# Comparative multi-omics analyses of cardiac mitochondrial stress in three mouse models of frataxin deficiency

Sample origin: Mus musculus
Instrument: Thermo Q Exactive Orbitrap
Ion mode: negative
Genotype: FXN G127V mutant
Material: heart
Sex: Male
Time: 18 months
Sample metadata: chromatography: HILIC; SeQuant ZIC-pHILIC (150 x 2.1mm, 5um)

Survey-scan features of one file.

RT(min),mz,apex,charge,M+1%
0.13,122.025,3.3e5,-,-
0.64,122.025,3.1e5,-,-
0.71,155.001,1.7e5,-,-
0.75,122.025,2.9e5,-,-
0.79,89.024,1.4e6,-,-
0.91,88.004,1.1e6,-,-
0.91,122.025,3.1e5,-,-
0.97,114.936,1.5e5,-,-
1.10,89.024,1.4e6,-,-
1.10,122.025,2.9e5,-,-
1.28,122.025,2.8e5,-,-
1.41,155.001,1.5e5,-,-
1.46,89.024,1.3e6,-,-
1.73,155.001,1.5e5,-,-
1.77,141.017,1.2e6,-,-
1.81,122.025,2.7e5,-,-
1.83,88.004,9.9e5,-,-
1.86,165.041,2.5e5,-,-
1.88,417.322,2.0e6,1,24
1.88,313.078,1.3e5,-,-
1.90,434.265,3.0e5,1,23
1.90,389.291,2.3e5,1,24
1.90,374.244,2.3e5,1,24
1.92,426.967,3.2e5,1,10
1.92,397.086,1.5e5,1,14
1.92,350.125,1.4e5,1,18
1.94,265.148,8.2e6,1,13
1.98,141.017,1.2e6,-,-
1.98,283.264,6.6e5,1,21
1.98,209.949,3.1e5,-,-
1.98,483.317,1.6e5,1,27
2.02,239.059,2.6e5,-,-
2.02,425.275,1.5e5,1,22
2.07,255.233,5.5e5,1,18
2.09,117.019,1.3e6,-,-
2.09,305.179,4.3e5,1,15
2.11,112.051,3.5e6,-,-
2.11,168.989,3.0e6,1,3
2.13,212.979,1.3e6,1,4
2.13,88.004,1.0e6,-,-
2.13,239.129,1.4e5,1,14
2.15,89.024,1.3e6,-,-
2.24,199.170,8.4e5,1,13
2.30,109.004,6.0e6,-,-
2.30,151.015,2.4e6,-,-
2.37,213.149,1.5e5,1,13
2.41,171.139,6.5e5,1,11
2.50,122.025,2.5e5,-,-
2.52,89.024,1.2e6,-,-
2.52,157.123,1.1e6,1,9
2.57,187.134,1.4e5,-,-
2.72,143.108,6.1e5,1,9
2.74,187.007,1.7e6,1,7
2.74,271.984,1.4e5,-,-
2.83,239.032,1.5e5,-,-
2.94,89.024,1.2e6,-,-
2.94,88.004,9.6e5,-,-
2.94,242.176,6.0e5,1,14
2.96,514.284,5.1e5,1,29
2.96,159.102,4.8e5,-,-
2.96,129.092,2.5e5,-,-
2.98,122.025,2.3e5,-,-
3.09,89.024,1.2e6,-,-
3.23,112.985,6.0e6,-,-
3.23,88.004,9.6e5,-,-
3.23,172.991,5.3e5,1,8
3.47,121.041,1.7e5,1,8
3.47,234.098,1.6e5,1,10
3.53,122.025,2.2e5,-,-
3.58,89.024,1.2e6,-,-
3.60,112.052,2.8e6,-,-
3.60,88.004,9.5e5,-,-
3.73,89.024,1.1e6,-,-
3.89,117.019,1.1e6,-,-
3.89,122.025,2.0e5,-,-
4.11,122.025,2.1e5,-,-
4.16,89.024,1.1e6,-,-
4.20,119.947,2.6e5,-,-
4.27,129.019,5.1e5,-,-
4.27,131.071,3.3e5,-,-
4.36,234.098,1.6e5,-,-
4.44,88.004,9.4e5,-,-
4.49,204.030,1.4e5,-,-
4.56,114.936,1.7e5,-,-
4.62,89.024,1.0e6,-,-
4.62,179.035,1.5e5,1,9
4.64,150.998,5.6e5,-,-
4.76,111.020,1.8e6,1,7
4.80,122.025,1.9e5,-,-
4.82,162.077,4.3e5,1,8
4.87,88.004,8.7e5,-,-
4.89,192.066,2.3e5,1,10
4.91,89.024,1.0e6,-,-
4.95,233.103,2.7e5,1,10
5.02,206.085,1.9e6,1,9
5.08,117.019,9.6e5,-,-
5.11,88.004,9.1e5,-,-
5.23,88.004,9.5e5,-,-
5.23,117.056,2.7e5,-,-
5.25,135.971,4.3e5,-,-
5.34,329.085,2.6e6,1,11
5.34,305.067,2.4e5,1,12
5.34,116.972,2.1e5,-,-
5.34,135.044,1.6e5,-,-
5.34,348.092,1.4e5,-,-
5.36,178.051,3.8e5,-,-
5.38,326.110,1.7e7,1,12
5.38,302.066,6.6e6,1,10
5.38,266.089,3.7e6,1,11
5.38,312.095,5.8e5,1,12
5.38,124.991,4.6e5,-,-
5.40,134.047,8.7e6,1,6
5.40,117.056,1.3e6,1,7
5.40,533.186,2.6e5,1,27
5.42,141.017,2.8e6,-,-
5.44,122.025,1.9e5,-,-
5.52,135.971,4.8e5,-,-
5.61,89.024,1.1e6,-,-
5.76,122.025,1.9e5,-,-
5.78,112.052,3.0e6,-,-
5.87,146.966,5.0e5,-,-
5.89,122.025,1.9e5,-,-
6.09,306.058,2.0e6,1,9
6.09,111.020,3.3e5,1,10
6.11,243.062,4.6e6,1,10
6.11,303.083,8.5e5,1,12
6.11,325.065,2.4e5,1,12
6.11,133.992,1.7e5,-,-
6.13,279.039,2.6e6,1,10
6.13,122.025,1.9e5,-,-
6.17,89.024,1.2e6,-,-
6.21,151.061,1.8e5,-,-
6.23,287.161,7.6e5,1,13
6.25,212.002,1.7e5,1,10
6.38,135.031,3.8e6,1,6
6.40,217.034,2.5e5,1,8
6.40,122.025,1.9e5,-,-
6.40,192.990,1.6e5,-,-
6.42,220.009,2.0e5,-,-
6.45,134.895,2.4e5,-,-
6.47,89.024,1.2e6,-,-
6.53,122.025,1.9e5,-,-
6.60,283.028,1.4e5,-,-
6.71,253.093,8.4e5,1,9
6.75,89.024,1.2e6,-,-
6.77,103.040,1.6e6,1,5
6.77,146.966,5.2e5,-,-
6.79,164.072,3.7e6,1,10
6.98,262.129,1.5e5,1,13
7.00,158.118,3.9e5,1,9
7.00,202.108,2.3e5,1,11
7.02,130.087,9.3e6,1,6
7.02,89.024,1.3e6,-,-
7.02,122.025,2.1e5,-,-
7.07,180.033,4.4e5,1,5
7.07,132.012,2.5e5,-,-
7.15,155.002,1.7e5,-,-
7.17,176.093,2.2e5,-,-
7.23,267.073,4.9e6,1,11
7.23,218.103,2.3e6,1,9
7.23,89.024,1.3e6,-,-
7.23,349.076,2.5e5,-,-
7.23,303.050,1.5e5,1,14
7.25,281.099,2.4e5,1,10
7.25,309.112,1.7e5,1,12
7.25,330.069,1.4e5,1,13
7.38,142.051,2.3e5,1,8
7.40,82.954,1.6e5,-,-
7.42,130.051,2.8e5,1,4
7.53,233.030,2.5e5,-,-
7.53,146.966,2.4e5,-,-
7.53,174.992,1.8e5,-,-
7.55,141.017,3.0e6,1,5
7.55,166.018,4.2e5,1,6
7.55,299.006,2.3e5,1,9
7.62,283.028,1.6e5,1,17
7.72,181.050,2.2e5,1,10
7.75,103.040,5.6e6,1,5
7.75,208.986,3.2e5,1,7
7.75,142.998,2.0e5,-,-
7.75,196.028,1.8e5,-,-
7.77,223.082,1.7e6,1,9
7.77,203.082,7.4e5,1,13
7.77,129.019,6.5e5,-,-
7.77,242.078,4.6e5,1,9
7.77,199.038,3.1e5,1,6
7.77,163.061,2.5e5,1,7
7.77,226.012,2.1e5,1,8
7.79,226.996,1.3e6,1,7
7.79,285.094,1.9e5,1,9
7.81,89.024,1.4e6,-,-
7.81,178.018,1.3e6,1,6
7.81,122.025,2.0e5,-,-
7.81,258.075,2.0e5,1,10
7.83,148.044,1.7e6,1,5
7.83,173.009,2.9e5,1,7
7.83,222.098,2.2e5,1,7
7.85,88.004,9.8e5,-,-
7.92,117.019,1.1e6,-,-
7.92,75.009,5.5e5,-,-
